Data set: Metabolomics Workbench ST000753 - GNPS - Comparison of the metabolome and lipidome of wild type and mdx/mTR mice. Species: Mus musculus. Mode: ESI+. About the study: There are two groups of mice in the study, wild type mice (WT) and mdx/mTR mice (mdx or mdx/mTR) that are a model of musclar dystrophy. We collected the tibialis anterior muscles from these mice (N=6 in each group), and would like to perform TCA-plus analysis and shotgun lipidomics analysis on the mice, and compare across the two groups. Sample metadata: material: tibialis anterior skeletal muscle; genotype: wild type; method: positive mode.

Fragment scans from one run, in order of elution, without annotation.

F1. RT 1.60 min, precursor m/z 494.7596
88.1113 414
88.1238 75
184.0659 839
184.0789 218
431.1675 999
473.2705 697
476.3398 700
477.3847 350
478.3336 789

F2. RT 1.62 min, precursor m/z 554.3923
184.0731 108
478.3282 65
496.3396 999
554.3936 154

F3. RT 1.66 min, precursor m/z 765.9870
459.2444 162
518.3194 999
765.9851 330

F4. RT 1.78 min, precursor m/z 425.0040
89.0595 148
90.0681 31
133.0854 234
134.0888 46
151.0997 40
177.1155 42
195.1234 62
239.1494 999
240.1519 250
343.2018 37
365.1845 78
407.3372 482
408.3345 252
408.3549 81

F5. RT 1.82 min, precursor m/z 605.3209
59.0635 397
88.1120 178
185.0802 89
280.1588 47
301.1387 999
302.1392 65
319.2136 139
325.2109 783
327.1426 68
327.1732 84
327.2179 101
349.2216 105
441.3128 98
442.3274 157
452.7479 79
464.3393 241
486.2581 103
501.2023 188
508.4318 176
545.2197 174
545.3071 94
545.3369 454
547.3425 109
587.3388 45
588.3297 113
588.3894 113

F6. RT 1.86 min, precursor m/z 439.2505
135.0804 59
207.1001 42
263.1283 62
305.1739 38
319.1935 999
320.1982 47
379.2201 160
439.2473 663

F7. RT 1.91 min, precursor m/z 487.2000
59.0610 7
209.0796 13
219.0533 105
353.1245 56
357.2526 12
357.2764 5
367.2087 9
426.2571 9
427.2399 10
428.2756 8
469.3196 5
487.2000 999

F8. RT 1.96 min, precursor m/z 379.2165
232.0764 99
250.0827 116
319.1932 999
320.1981 44

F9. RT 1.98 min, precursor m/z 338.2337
59.0628 999
60.0661 171
60.0820 74
219.1417 46
256.2639 50
278.2432 52
279.1637 58
320.1813 42
320.1884 62

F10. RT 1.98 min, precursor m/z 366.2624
88.1130 999
307.2616 95
366.2646 328

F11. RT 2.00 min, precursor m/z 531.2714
119.0859 325
133.0648 60
235.1444 19
247.1396 10
263.1282 39
279.1241 10
307.1192 36
397.1997 62
411.1797 60
531.2752 999

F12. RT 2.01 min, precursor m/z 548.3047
104.1074 36
119.0857 266
133.0646 63
263.1276 100
307.1175 41
397.2016 110
411.1806 60
489.2378 167
531.2734 909
548.3085 999

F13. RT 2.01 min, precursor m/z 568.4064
184.0730 107
492.3466 63
510.3565 999
568.4089 174

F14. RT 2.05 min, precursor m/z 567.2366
59.0628 102
104.1088 7
313.2751 9
314.2759 19
507.2723 22
509.3687 25
526.2326 30
567.2334 999

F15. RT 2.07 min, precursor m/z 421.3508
131.0826 149
133.0976 134
134.1047 117
157.0997 105
159.1200 106
160.1201 128
169.0978 134
171.1150 147
186.1329 124
188.1161 117
199.1529 107
200.1494 110
201.1619 111
210.1290 112
211.1480 127
212.1476 105
216.1789 118
228.1814 108
239.1465 120
268.2111 120
270.2314 196
284.2116 123
294.2303 383
311.2363 120
312.2303 196
312.2455 387
386.2821 187
404.2860 999

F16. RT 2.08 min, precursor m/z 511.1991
86.0971 38
104.1071 213
105.1089 57
124.9996 50
184.0727 999
185.0753 274
328.2931 55
455.1333 273
492.3412 35
493.3481 527
511.1964 590

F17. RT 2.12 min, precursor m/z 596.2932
88.1121 236
132.1400 8
184.0771 19
185.0721 15
302.1422 26
318.1123 59
455.3456 23
509.1966 33
536.2408 25
536.2791 34
536.3019 17
561.4302 17
578.2626 62
596.2915 999

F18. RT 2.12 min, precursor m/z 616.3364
86.0720 155
86.0976 15
119.0867 5
145.0667 6
179.1015 13
184.0688 6
221.1364 7
405.3072 7
425.3357 20
453.3404 14
475.3411 106
498.1461 16
518.3333 15
556.1237 12
557.1526 12
557.2910 8
598.3427 12
598.3710 8
599.4176 20
614.3862 8
616.3434 999

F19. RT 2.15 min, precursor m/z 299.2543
55.0576 38
57.0782 134
59.0652 117
81.0652 160
85.0616 93
96.9529 112
130.9368 760
135.1221 59
150.0217 124
151.0269 31
186.9976 881
196.9142 36
215.1336 149
216.9561 112
243.0665 364
243.0825 119
253.2554 161
267.2264 166
267.2380 414
281.2905 213
299.2538 999

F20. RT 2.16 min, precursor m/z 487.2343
69.0733 7
133.0400 7
149.0338 7
151.0511 35
178.9973 9
197.0047 7
217.0976 90
235.1089 179
281.0721 179
426.2424 6
427.2135 20
444.2533 39
487.2358 999

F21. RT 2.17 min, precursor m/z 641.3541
111.0909 566
119.0857 24
153.1418 53
301.1435 74
325.2047 26
363.2519 36
363.2708 18
463.3290 20
464.3417 91
581.1560 61
605.3666 151
623.3835 24
641.3536 999

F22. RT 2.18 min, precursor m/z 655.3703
123.0897 34
125.1067 862
167.1601 46
295.1938 33
301.1403 978
301.2104 999
371.1925 44
377.1265 78
377.2063 115
377.2623 589
535.4619 50
554.2488 36
595.1020 111
595.2155 55
595.3279 74
595.3743 37
595.4664 83
595.5049 117
613.4907 38
637.3100 143
638.2981 72

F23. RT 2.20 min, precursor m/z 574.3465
149.0224 429
184.0699 44
205.0855 369
279.1576 999
296.1938 37
364.2607 88
454.1882 44
533.1673 37
556.3348 34
574.3525 802

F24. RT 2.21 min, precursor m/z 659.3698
87.0550 37
128.1194 12
129.1020 263
184.0739 12
345.2108 22
345.2318 9
403.2685 22
460.2871 19
558.4092 12
558.4395 27
599.3029 22
599.3358 10
600.3040 15
601.4613 10
642.4759 8
659.3777 999

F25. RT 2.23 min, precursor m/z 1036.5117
119.0866 89
243.1055 34
307.1240 32
411.1786 91
531.2697 999
547.2720 38
548.2733 105
548.3016 747
898.3360 49
976.4088 84
976.4850 51
976.5424 51
976.5785 96
1006.4346 34
1036.5059 993

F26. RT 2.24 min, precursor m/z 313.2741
91.0548 199
149.0237 254
205.0870 93
295.1957 999

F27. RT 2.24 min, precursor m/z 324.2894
59.0592 17
101.0629 23
135.1114 40
149.0229 59
149.1290 67
191.1771 326
271.2368 75
279.1544 66
289.1680 91
289.2563 189
306.1376 10
306.1784 20
307.2495 50
307.2652 85
324.2885 999

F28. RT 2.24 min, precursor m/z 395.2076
89.0594 132
90.0636 32
133.0667 42
133.0849 123
134.0870 71
170.9990 32
177.1083 39
195.1216 627
196.1248 420
295.1931 417
296.2020 35
313.1672 234
335.1828 48
354.2006 66
354.2313 331
363.2868 115
377.2039 63
377.2319 66
377.3282 135
378.3304 999

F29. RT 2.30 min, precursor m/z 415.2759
119.0840 94
295.1927 999
296.1999 30
355.2134 245
355.2492 49
415.2727 150

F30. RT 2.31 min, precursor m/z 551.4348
119.0846 120
120.0869 73
133.0710 36
184.0735 284
185.0778 64
237.1668 39
238.1677 43
295.1942 962
297.1317 59
309.1358 73
313.2000 154
400.2048 43
414.2048 39
534.2840 999

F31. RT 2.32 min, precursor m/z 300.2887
57.0729 19
62.0612 94
67.0541 10
81.0730 17
85.1006 16
121.0994 9
130.9453 20
133.0843 11
135.1192 9
149.1276 11
159.1062 7
187.0017 16
195.1716 8
239.2362 9
239.9876 28
247.2409 22
256.2655 22
265.1439 13
265.1778 45
265.2037 13
265.2554 10
268.2683 10
282.2811 112
283.1703 45
283.1931 26
283.2231 20
283.2655 238
300.2906 999

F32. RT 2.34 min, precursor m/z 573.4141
59.0630 39
261.0433 26
295.1870 14
295.2871 14
313.2758 19
317.1976 19
385.2688 16
385.2955 100
453.1851 221
487.2789 18
497.3420 42
513.1096 37
513.1810 18
513.2322 18
514.2767 12
515.3411 49
556.3631 10
573.4103 999

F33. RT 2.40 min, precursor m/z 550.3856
119.0849 81
120.0895 30
133.0623 19
184.0720 319
237.1623 25
263.1235 13
279.1601 20
413.1843 29
491.2888 14
509.1980 20
515.3060 18
532.2771 12
532.3655 21
533.2833 414
550.3830 999

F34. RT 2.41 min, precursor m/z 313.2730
91.0548 851
121.0279 47
149.0214 999
205.0867 450
263.2371 30
281.2547 72
295.1953 55
313.2760 245

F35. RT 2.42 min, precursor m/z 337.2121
59.0627 999
279.0883 59
319.2671 72
337.2171 921

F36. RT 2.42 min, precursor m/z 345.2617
59.0650 50
114.0411 43
157.0954 50
193.1208 74
197.0695 75
216.0266 78
229.1054 40
262.9849 43
285.1662 332
285.1882 112
296.2729 69
309.2484 47
310.2122 94
327.2190 48
327.2548 48
328.0125 144
328.0861 999
328.1976 48
328.2782 145

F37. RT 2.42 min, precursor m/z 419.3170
59.0632 144
85.1039 115
123.0807 138
149.0198 739
161.1264 105
275.1671 999
291.2251 213
301.1401 216
321.2100 74
337.1816 861
384.3240 489
401.2702 749
401.3324 416

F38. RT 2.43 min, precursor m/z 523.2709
59.0617 99
104.1150 12
184.0721 56
185.0712 15
211.0917 39
235.1455 37
403.2165 317
459.2192 31
461.2126 16
463.1347 52
463.1809 16
463.2225 35
463.2495 16
463.2790 16
463.3079 10
463.3276 16
479.2325 16
492.8065 27
506.3556 49
523.2728 999

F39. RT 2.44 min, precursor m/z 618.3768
88.1115 57
184.0770 40
253.1518 21
313.2724 12
321.2011 12
321.2137 6
327.2905 12
336.1847 122
336.1990 36
336.2510 6
437.2821 7
441.3246 28
441.3661 28
455.3397 28
459.2368 14
477.3454 43
477.3705 29
557.1840 39
558.2346 35
559.2493 23
583.3879 40
583.4167 24
618.3699 999

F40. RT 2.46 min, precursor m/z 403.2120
321.2114 999
343.2017 144
362.2303 51
362.2458 39
403.2141 947

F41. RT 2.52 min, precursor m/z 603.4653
321.2101 939
542.2231 30
603.4653 999

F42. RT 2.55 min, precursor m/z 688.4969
171.1002 25
184.0714 219
227.1242 84
397.2218 207
415.2326 229
483.3651 243
547.3950 13
629.2902 32
635.4481 14
653.4651 389
670.4230 22
671.4817 172
688.4940 999

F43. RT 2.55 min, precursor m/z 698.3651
526.1860 31
581.2420 61
582.2473 229
637.2999 135
638.3086 999
698.3647 183

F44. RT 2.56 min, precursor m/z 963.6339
326.3037 55
327.2294 21
327.3125 15
341.3065 48
464.3125 69
482.3226 439
637.3099 26
659.2770 55
963.6312 999

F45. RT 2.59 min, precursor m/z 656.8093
525.1759 50
526.1835 43
527.1837 87
581.2371 310
582.2497 87
583.2497 360
637.3038 897
638.3045 40
639.3106 999
640.3189 35
654.3334 131
656.8051 319

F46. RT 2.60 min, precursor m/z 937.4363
301.1397 369
659.2855 999
937.4401 969

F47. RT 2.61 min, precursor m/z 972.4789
581.2418 128
637.3047 999
638.3069 36
654.3311 354
972.4820 320

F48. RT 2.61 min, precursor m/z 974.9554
581.2482 101
637.3052 999
638.3068 68
639.3146 55
654.3254 238
659.2857 668
966.4459 43
974.9560 921

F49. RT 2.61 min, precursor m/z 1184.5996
397.1994 43
531.2735 999
548.3005 155
637.3045 50
1184.5991 538

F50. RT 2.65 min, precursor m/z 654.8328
337.0227 50
393.0861 47
469.1171 30
525.1801 153
581.2422 558
582.2463 101
637.3044 999
638.3102 368

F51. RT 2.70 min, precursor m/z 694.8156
59.0626 169
503.3744 37
579.5349 999
581.2467 101
637.3066 301
656.2794 109
686.2896 151
693.1456 64
